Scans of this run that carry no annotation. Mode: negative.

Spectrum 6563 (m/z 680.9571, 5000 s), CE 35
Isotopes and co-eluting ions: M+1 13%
peak_list = {219.081: 188, 275.141: 999, 277.288: 231, 281.063: 674, 300.008: 188, 318.953: 447, 330.909: 472, 369.120: 305, 380.658: 344, 381.342: 680, 419.011: 200, 433.962: 488, 445.121: 307, 466.303: 204, 481.102: 390, 500.076: 196, 521.585: 243, 531.123: 289, 557.409: 246, 568.898: 189, 592.465: 553, 622.208: 317, 634.099: 551, 635.241: 275, 636.904: 569, 647.256: 346, 654.382: 314, 663.589: 811}

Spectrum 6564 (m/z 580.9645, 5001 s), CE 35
peak_list = {168.964: 191, 218.975: 258, 269.114: 312, 281.079: 543, 331.139: 438, 372.205: 152, 381.098: 490, 388.451: 157, 415.149: 235, 417.013: 109, 431.109: 170, 449.254: 224, 513.038: 202, 518.567: 120, 520.226: 133, 521.532: 215, 523.554: 118, 533.800: 378, 534.951: 368, 535.948: 141, 537.936: 755, 539.623: 122, 540.973: 150, 545.270: 552, 561.332: 353, 562.322: 730, 563.598: 999, 576.749: 193}

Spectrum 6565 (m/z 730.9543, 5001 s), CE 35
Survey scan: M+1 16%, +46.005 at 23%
peak_list = {215.011: 186, 255.023: 249, 280.978: 406, 317.283: 217, 331.028: 957, 355.395: 199, 369.188: 681, 415.368: 738, 480.959: 517, 489.220: 207, 495.407: 372, 528.414: 186, 531.347: 271, 554.620: 216, 571.051: 185, 580.734: 471, 587.230: 302, 603.370: 258, 644.969: 175, 667.535: 301, 673.196: 685, 684.356: 783, 685.080: 240, 694.084: 283, 695.216: 426, 711.255: 899, 712.576: 999, 713.371: 726}

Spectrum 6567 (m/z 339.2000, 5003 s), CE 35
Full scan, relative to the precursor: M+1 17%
peak_list = {170.030: 37, 182.918: 999, 183.981: 114, 197.042: 105, 198.167: 24, 225.251: 24, 226.108: 27, 239.101: 30, 253.200: 26, 275.224: 47, 295.320: 114, 321.370: 322, 323.304: 54}

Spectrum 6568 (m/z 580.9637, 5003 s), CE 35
peak_list = {169.057: 189, 219.258: 148, 280.890: 170, 319.034: 396, 331.039: 999, 344.691: 192, 374.705: 134, 381.024: 680, 431.289: 213, 435.395: 155, 471.128: 103, 475.321: 137, 481.462: 121, 501.269: 277, 505.180: 214, 509.191: 116, 512.320: 99, 519.168: 146, 521.726: 369, 534.605: 559, 535.205: 103, 536.434: 459, 537.364: 466, 553.481: 140, 558.074: 230, 561.121: 204, 562.753: 559, 563.536: 411}

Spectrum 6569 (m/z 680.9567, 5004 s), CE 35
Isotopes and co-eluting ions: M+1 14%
peak_list = {250.302: 330, 268.932: 380, 270.148: 269, 281.168: 503, 310.906: 900, 327.324: 376, 330.964: 586, 418.889: 537, 422.317: 264, 423.287: 385, 425.375: 667, 478.544: 306, 480.898: 602, 485.282: 306, 533.375: 423, 566.392: 288, 567.329: 252, 584.747: 371, 592.381: 240, 593.532: 306, 600.499: 231, 609.756: 400, 612.653: 292, 634.707: 870, 637.340: 621, 652.669: 329, 661.104: 999, 663.552: 411}

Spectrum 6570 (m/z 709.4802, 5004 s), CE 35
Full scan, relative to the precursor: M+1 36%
peak_list = {279.201: 999, 280.255: 845, 281.319: 202, 327.303: 49, 391.388: 59, 397.173: 33, 429.091: 47, 447.235: 151, 448.388: 102, 449.320: 84, 459.560: 74, 460.899: 41, 521.605: 44, 523.482: 52, 537.439: 66, 581.144: 72, 607.806: 52, 612.425: 33, 621.508: 47, 637.384: 55, 651.422: 111, 661.534: 83, 665.229: 79, 667.586: 201, 683.964: 42, 691.245: 52, 693.151: 166, 694.168: 109}

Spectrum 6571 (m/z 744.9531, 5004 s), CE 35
peak_list = {256.187: 30, 277.309: 72, 278.218: 48, 279.330: 150, 280.307: 86, 507.306: 586, 508.303: 999, 509.348: 48, 681.074: 635, 698.297: 20}

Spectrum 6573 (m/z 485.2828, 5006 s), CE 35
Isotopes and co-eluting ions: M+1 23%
peak_list = {280.163: 458, 281.262: 43, 372.214: 27, 386.194: 37, 413.381: 56, 421.378: 420, 422.343: 126, 427.431: 86, 428.339: 263, 429.298: 324, 430.350: 70, 455.285: 82, 456.332: 21, 467.357: 58, 469.233: 999, 470.311: 654, 471.330: 89}

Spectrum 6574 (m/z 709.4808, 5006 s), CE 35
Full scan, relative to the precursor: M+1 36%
peak_list = {279.275: 999, 280.351: 390, 447.216: 137, 448.170: 65}

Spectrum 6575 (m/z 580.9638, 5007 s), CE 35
peak_list = {221.852: 128, 241.001: 131, 269.175: 303, 281.078: 646, 319.088: 170, 331.086: 243, 345.294: 120, 381.128: 505, 387.105: 96, 390.162: 94, 395.375: 105, 428.015: 179, 432.117: 151, 467.443: 127, 512.167: 129, 518.724: 202, 521.413: 334, 522.630: 209, 523.299: 206, 532.192: 143, 535.284: 222, 536.136: 263, 537.514: 208, 545.565: 128, 552.108: 407, 560.152: 168, 562.598: 999, 563.422: 794}

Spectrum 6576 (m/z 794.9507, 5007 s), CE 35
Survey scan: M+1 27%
peak_list = {660.448: 22, 685.920: 23, 731.044: 999, 734.166: 35, 748.533: 186, 750.312: 25, 763.814: 21, 775.013: 91}

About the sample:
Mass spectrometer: LTQ-FT (Thermo Fisher Scientific)
Sample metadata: a blank or control run
Dataset: LC-MS analysis of parsley
